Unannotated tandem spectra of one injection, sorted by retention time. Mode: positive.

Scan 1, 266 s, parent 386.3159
97.0628 1
99.0409 1
107.0453 1
107.0828 2
109.0971 1
111.0776 2
119.0823 1
121.0965 1
125.0916 1
133.0984 1
135.1138 1
139.0722 1
149.0930 1
159.1147 1
165.1239 1
167.1013 1
177.1229 1
183.0976 1
198.1799 2
209.1096 1
214.1747 1
216.1905 14
217.1933 2
272.1205 1
315.1863 1
333.1964 1
351.2091 1
386.3166 100

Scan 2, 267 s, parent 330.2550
93.0670 4
95.0817 4
105.0304 20
109.0980 7
123.1128 4
125.0559 5
135.1130 3
140.1390 3
145.0983 3
149.0560 100
150.0591 7
151.1070 3
152.1015 5
153.0863 4
156.1716 6
158.1498 67
159.1546 6
170.1127 9
188.1232 5
191.1025 3
209.1113 18
294.2322 3
312.2456 4

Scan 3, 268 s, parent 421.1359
81.0674 2
95.0837 2
107.0825 3
109.0978 3
119.0830 3
121.0962 2
125.0914 2
133.0976 2
135.1138 2
147.1130 3
148.0676 2
155.1038 3
157.0822 2
157.0949 2
159.1109 3
163.1093 2
168.0973 3
173.1125 4
180.0971 6
229.1371 3
269.1664 5
277.2073 2
295.1374 3
335.1704 2
367.1474 2
419.1940 8
419.2294 21
421.1361 100

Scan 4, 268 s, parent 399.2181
107.0460 29
108.0775 18
126.0879 4
150.0872 16
166.0823 4
168.0976 100
169.1006 11
233.1586 3
272.1208 8
274.1367 17
275.1437 4
275.1679 9
293.1786 14

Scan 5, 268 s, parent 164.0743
77.0366 23
95.0463 28
105.0319 100
106.0355 11

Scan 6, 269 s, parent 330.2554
81.0671 7
93.0665 6
95.0819 8
105.0304 24
107.0820 6
109.0983 26
110.1004 4
121.0984 5
123.1129 4
124.1101 5
125.0930 9
135.1142 4
147.1122 4
149.0554 100
149.0927 5
150.0588 9
152.1042 18
153.0872 19
158.1499 13
168.1336 5
170.1130 53
171.1168 5
186.1450 6
188.1229 16
209.1124 4
224.0536 11
242.0647 12
293.2038 9

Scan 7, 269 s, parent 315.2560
85.0254 3
105.0306 22
149.0556 46
150.0591 4
155.1394 12
212.1958 100
213.1990 13
215.0173 3
229.1276 6
257.1205 4

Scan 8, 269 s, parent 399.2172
107.0459 34
108.0775 21
126.0879 5
150.0873 18
166.0817 3
168.0974 100
169.1006 11
233.1586 4
274.1368 14
275.1681 8
293.1787 12

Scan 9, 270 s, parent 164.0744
77.0363 21
95.0460 28
105.0314 100
106.0340 12

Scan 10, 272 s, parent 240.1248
77.0365 4
95.0463 6
105.0307 100
106.0337 11
163.0712 23
164.0750 4

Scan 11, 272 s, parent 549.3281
261.1034 3
299.1678 55
300.1753 100
301.1791 22
424.2481 15
425.2555 24
426.2603 7
547.3333 3
549.3288 36

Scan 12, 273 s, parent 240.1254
77.0368 4
95.0463 7
105.0308 100
106.0340 11
163.0715 23
164.0755 4

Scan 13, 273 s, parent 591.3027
299.1317 27
300.1353 6
464.2069 7
465.2126 4
466.2224 100
467.2257 33
468.2307 6
470.2527 3
589.2889 3
591.3028 28

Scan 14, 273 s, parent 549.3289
180.0971 6
220.1142 4
261.1028 10
299.1688 55
300.1762 100
301.1799 24
309.1954 3
388.2758 12
424.2500 14
425.2556 22
426.2630 15
427.2672 3
443.2203 4
547.2823 6
547.3437 10
549.3299 38

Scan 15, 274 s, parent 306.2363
69.0683 1
80.0475 18
81.0491 1
81.0680 1
83.0838 1
93.0667 1
97.0984 1
105.0309 1
121.0970 1
180.0977 1
215.0186 1
306.2362 100

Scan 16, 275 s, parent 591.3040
299.1326 28
300.1356 6
464.2078 4
466.2234 100
467.2268 32
468.2289 5
591.3048 27

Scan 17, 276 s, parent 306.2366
80.0475 21
81.0509 1
83.0832 1
97.0624 1
97.0984 1
180.0980 1
306.2366 100

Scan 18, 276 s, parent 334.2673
91.0519 60
92.0556 4
105.0309 3
149.0566 10
242.2067 89
243.2097 11
334.2674 100

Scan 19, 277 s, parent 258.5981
95.0466 5
105.0310 100
106.0341 8
160.9877 4
163.0719 46
164.0757 5
178.9979 9
197.0083 15
215.0185 20

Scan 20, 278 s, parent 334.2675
91.0521 70
92.0553 5
149.0566 7
242.2070 95
243.2100 11
334.2677 100

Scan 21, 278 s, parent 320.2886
91.0520 69
92.0558 4
197.0086 4
212.2344 3
215.0197 4
228.2281 92
229.2307 13
320.2892 100

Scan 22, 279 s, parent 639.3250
168.0622 5
180.0984 100
181.1014 12
305.1799 6
331.1561 3
347.1532 47
348.1566 10
470.2550 10
471.2585 4

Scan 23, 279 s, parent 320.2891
91.0522 86
92.0557 7
212.2341 4
228.2284 97
229.2314 12
320.2887 100

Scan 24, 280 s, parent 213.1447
77.0383 11
81.0678 6
83.0472 3
84.9567 4
91.0529 5
93.0668 4
95.0471 11
95.0841 4
105.0317 100
105.0645 5
106.0339 13
128.9840 4
133.0995 5
135.1149 6
149.0275 5
149.0578 48
150.0611 6
159.0288 5
189.0372 4
191.0538 3
196.2014 3

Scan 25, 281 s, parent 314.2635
79.0526 5
81.0683 17
93.0688 9
95.0467 5
95.0832 18
96.0764 6
98.0942 13
105.0316 43
105.0666 6
109.0990 9
114.1257 70
119.0826 8
122.0937 14
123.0786 12
128.1409 47
133.0985 6
140.1045 28
141.0877 6
147.1142 7
149.0569 100
150.0594 11
155.1045 6
182.1514 69
183.1534 6
200.1617 29
276.2277 6
294.2343 9
312.2184 8

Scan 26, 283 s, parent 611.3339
108.0789 7
126.0889 4
148.0733 4
150.0890 41
151.0928 5
166.0835 10
168.0994 100
169.1026 12
180.0992 10
233.1609 6
275.1716 46
276.1746 10
293.1817 98
294.1848 19
611.3339 5

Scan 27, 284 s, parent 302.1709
84.0802 6
86.0954 5
112.0739 64
123.0421 100
124.0453 7
124.0740 5
138.0888 17
141.0677 5
148.0738 5
149.0568 6
150.0893 5
164.1047 22
166.0847 6
169.0618 7
178.1201 6
179.1279 36
180.0990 6
180.1341 14
189.0882 5
215.1159 10
228.1230 7
229.1305 6
230.1373 10
237.0972 5
243.1462 55
244.1484 12
300.2858 16
302.1710 82

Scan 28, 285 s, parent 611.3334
108.0787 7
126.0895 4
150.0891 42
151.0926 4
166.0841 3
168.0996 100
169.1028 11
180.0995 18
233.1609 5
275.1714 43
276.1753 8
287.1358 4
293.1821 92
294.1851 19
305.1438 5
611.3339 6

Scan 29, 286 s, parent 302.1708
84.0791 7
86.0953 6
112.0739 61
113.0776 4
123.0419 100
124.0446 5
124.0737 4
136.0741 3
138.0886 15
149.0571 6
151.0963 3
164.1050 25
166.0836 4
171.0784 6
175.0731 5
178.1210 7
179.1278 32
180.1000 4
180.1344 12
189.0884 5
215.1147 7
217.0829 3
228.1236 5
229.1304 4
230.1373 6
243.1459 39
244.1496 7
302.1715 85

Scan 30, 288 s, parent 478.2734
121.0627 32
135.0787 23
145.0988 23
157.0990 34
171.1143 52
187.1453 30
197.1303 25
203.1043 27
213.1608 24
217.1205 28
225.1243 27
243.1341 37
257.1511 38
273.1813 74
274.1866 26
285.1451 31
303.1555 94
304.1592 24
325.1759 27
337.2119 28
355.2219 100
356.2254 24
365.2053 36
367.1851 24
383.2159 25
425.2262 37
475.2610 54
476.2621 28

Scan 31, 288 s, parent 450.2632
97.0992 15
107.0835 6
125.0942 43
126.0970 5
135.0778 4
143.1049 5
153.0894 5
171.0995 23
172.1025 3
180.1001 10
189.1094 41
190.1131 6
227.1247 100
228.1277 17
245.1355 57
246.1392 8
397.2162 17
398.2206 4
415.2268 29
416.2299 10
433.2502 3
447.2332 8
447.2655 9
448.2681 7

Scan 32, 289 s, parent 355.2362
81.0694 7
95.0851 3
107.0848 4
119.0841 5
121.0995 4
128.1401 5
133.0991 7
135.0792 6
135.1149 5
137.0928 4
143.0807 4
145.0990 5
147.1160 4
149.0957 5
157.0983 7
159.1153 5
171.1139 6
175.1108 4
187.1428 4
195.1163 3
209.1302 3
273.1814 5
285.1501 4
308.2581 5
336.2493 4
340.2814 3
353.2235 12
355.2400 100

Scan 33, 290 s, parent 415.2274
97.0999 27
107.0839 16
109.0993 12
118.0848 10
125.0950 46
127.1087 10
132.0099 18
133.1012 11
135.0775 9
147.1143 10
158.0987 10
170.0975 18
171.0992 17
180.1008 14
184.1144 22
187.0762 17
189.1101 21
216.1030 41
227.1254 19
228.1017 30
230.1184 100
231.1238 10
242.1181 47
288.1216 35
353.1952 18
371.2056 29
389.2171 34
415.2253 21

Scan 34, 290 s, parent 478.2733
104.1060 19
121.0623 15
124.9981 11
135.1148 14
145.0995 13
147.0786 11
147.1146 13
149.0939 12
153.0914 12
157.0994 13
161.1303 13
165.0886 17
171.1152 14
184.0710 90
243.1376 12
257.1475 13
261.1104 13
267.1481 11
273.1805 20
303.1560 22
355.2228 21
383.1624 13
459.2703 17
461.3290 11
463.3454 16
475.2607 100
476.2640 64
476.3163 22

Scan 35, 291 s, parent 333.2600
67.0534 5
79.0531 5
81.0688 23
93.0693 10
95.0844 21
105.0327 27
105.0684 6
107.0837 12
109.1000 15
113.0944 5
121.0992 12
123.1149 8
133.0998 13
135.1149 14
137.1309 7
147.1149 11
149.0577 100
149.0938 6
149.1311 7
150.0618 15
159.1153 7
163.1460 6
173.1279 6
209.1512 5
243.2102 6
261.2193 9
279.2303 26
331.1821 5

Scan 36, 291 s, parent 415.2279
93.0669 7
97.0994 12
107.0847 16
109.0998 8
118.0851 22
125.0941 31
132.0105 8
133.0992 8
135.0799 8
144.0834 10
147.1150 9
155.1053 8
170.0983 34
180.1002 10
184.1127 23
189.1105 10
209.1176 9
216.1031 100
227.1257 10
228.1005 9
230.1185 65
231.1213 9
242.1204 8
288.1235 12
353.1969 11
371.2070 28
389.2159 22
413.2429 7

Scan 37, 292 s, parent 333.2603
67.0541 7
69.0687 5
79.0528 5
81.0686 21
93.0683 13
95.0847 30
97.1001 4
99.0777 5
105.0321 29
107.0850 12
109.0996 14
119.0828 5
121.0995 17
123.1162 8
131.0829 5
133.1000 11
135.1151 14
137.1318 7
139.1104 6
145.1004 7
147.1150 10
149.0579 100
149.1308 11
150.0618 10
159.1148 7
163.1463 4
261.2173 8
279.2299 31

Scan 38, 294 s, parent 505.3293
95.0837 1
107.0840 1
125.0938 2
133.0970 1
135.1155 1
143.1056 1
149.0949 1
155.1062 1
163.1097 2
180.1007 3
181.1203 2
189.1170 1
191.1049 1
209.1188 1
227.1265 5
245.1360 2
261.1082 2
267.1546 2
283.1521 2
301.1640 1
391.2128 1
453.2453 2
471.2544 1
489.3231 1
502.2778 2
502.3399 2
503.2935 16
505.3292 100

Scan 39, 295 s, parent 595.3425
121.0628 12
126.0903 7
133.0849 6
158.1160 5
165.0892 7
166.0842 5
179.1161 6
180.1003 94
181.1039 12
209.1170 4
301.1520 26
302.1550 6
303.1678 25
305.1826 6
344.1687 6
345.1777 53
346.1801 14
355.2398 4
379.2046 6
435.2283 4
437.2450 5
468.2438 4
470.2609 100
471.2652 31
472.2600 4
592.3118 11
593.3248 46
595.3411 100

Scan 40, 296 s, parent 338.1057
83.0856 8
91.0553 12
94.0644 19
95.0829 12
105.0334 13
105.0682 11
107.0824 12
108.0792 13
109.0999 11
119.0836 16
121.0996 11
131.0832 10
133.0992 20
135.0829 10
147.1163 8
149.0589 49
150.1277 100
151.1108 9
168.1006 10
180.1015 10
208.0774 32
247.0865 8
318.2403 18
322.2359 21
335.1821 16
336.1813 17
336.2506 16
338.1033 12

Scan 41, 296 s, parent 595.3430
121.0635 7
126.0912 3
152.0696 6
166.0853 4
179.1168 4
180.1008 100
181.1043 8
209.1141 3
289.1895 15
301.1531 25
301.1885 8
302.1555 6
303.1684 21
304.1713 4
305.1820 7
344.1690 6
345.1790 37
346.1818 9
379.2069 5
470.2607 71
471.2636 23
472.2607 5
477.2465 3
535.2862 5
592.3021 6
592.3436 7
593.3275 34
595.3428 73

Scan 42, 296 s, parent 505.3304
109.1007 2
111.0428 2
125.0956 3
133.1015 2
145.1008 2
149.0948 2
163.1091 2
165.0885 2
180.0999 4
181.1203 2
189.1110 2
191.1055 3
202.0806 1
209.1178 3
220.1183 2
227.1264 7
233.0755 2
245.1361 3
261.1089 2
267.1546 6
283.1523 3
301.1575 2
471.2563 3
485.2856 2
502.2800 3
502.3334 4
503.2940 20
505.3292 100

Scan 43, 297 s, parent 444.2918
81.0687 17
84.0434 33
95.0847 18
102.0542 25
109.0999 27
119.0835 16
125.0951 29
130.0486 94
131.0843 20
135.0804 23
135.1169 24
145.0999 16
147.1144 24
148.0588 100
149.0579 42
149.0941 17
151.0739 20
154.1200 24
163.0755 22
163.1114 20
172.1320 27
233.0777 32
345.1823 21
441.2437 29
441.3304 20
442.2317 20
442.2805 18
442.3296 61

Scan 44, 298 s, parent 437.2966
97.1001 4
107.0852 4
109.1002 4
123.0541 17
125.0947 8
135.1153 4
141.0645 93
142.0682 6
149.0956 3
153.0888 3
159.1156 3
180.1002 3
251.1167 3
263.0804 3
417.2606 4
419.2860 7
434.2561 9
435.2685 100
437.2984 87

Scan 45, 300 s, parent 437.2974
121.1006 3
123.0543 8
125.0943 5
133.0997 4
141.0644 14
180.1022 5
197.1523 5
417.2590 4
434.2570 5
434.3264 3
435.2694 100
437.2986 24

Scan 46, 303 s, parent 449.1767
95.0596 6
95.0851 4
112.0861 4
133.0646 6
133.1002 5
136.0855 4
137.0581 4
142.1582 11
145.1002 6
149.0595 7
154.0964 18
158.1174 6
159.1168 4
180.1021 4
229.0671 10
241.1439 5
291.1556 4
323.2379 4
333.0931 20
341.2461 4
351.2145 4
391.2959 9
429.3043 4
432.3156 4
446.2594 6
447.2401 21
447.2665 18
449.1769 100

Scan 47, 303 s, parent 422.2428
108.0799 4
130.0644 100
131.0676 11
150.0899 4
168.1012 34
169.1048 3
180.1012 21
181.1052 4
293.1849 7
419.2390 6
420.2413 5

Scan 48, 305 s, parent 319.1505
95.0484 7
95.0864 12
99.0802 7
105.0685 11
107.0846 17
109.0624 9
119.0860 16
121.0986 6
123.0440 6
123.0791 8
125.0978 8
131.0838 12
133.1020 12
143.0863 14
147.1193 8
149.0566 8
159.1135 7
163.1098 8
166.0867 9
179.1480 6
189.0486 7
197.0122 6
197.1134 11
203.1042 10
275.1263 6
317.1660 9
317.2063 6
319.1506 100

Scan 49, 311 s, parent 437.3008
97.1007 3
125.0973 5
139.0491 4
141.0656 15
204.1749 25
205.1790 4
267.2070 28
268.2129 5
276.1964 10
277.1987 3
339.2292 8
418.3317 10
419.2877 3
435.2721 100
437.3009 19

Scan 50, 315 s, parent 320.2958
80.0494 12
81.0524 1
83.0846 1
107.0855 1
123.0444 4
149.0603 1
163.0781 1
215.0273 1
318.2087 1
320.2963 100

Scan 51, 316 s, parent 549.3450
132.0811 4
134.0971 18
180.1026 100
181.1059 12
255.1508 5
257.1663 42
258.1692 8
424.2606 4
547.3605 12

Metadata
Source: Homo sapiens
Instrument: impact
Clinical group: type 1 diabetes
Material: feces
Extract: methanol-water (1:1)
Method: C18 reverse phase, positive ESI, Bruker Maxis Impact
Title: SEED Grants - - Fecal
Keywords: GNPS, SEED Grants, Metabolomics, Fecal
MassIVE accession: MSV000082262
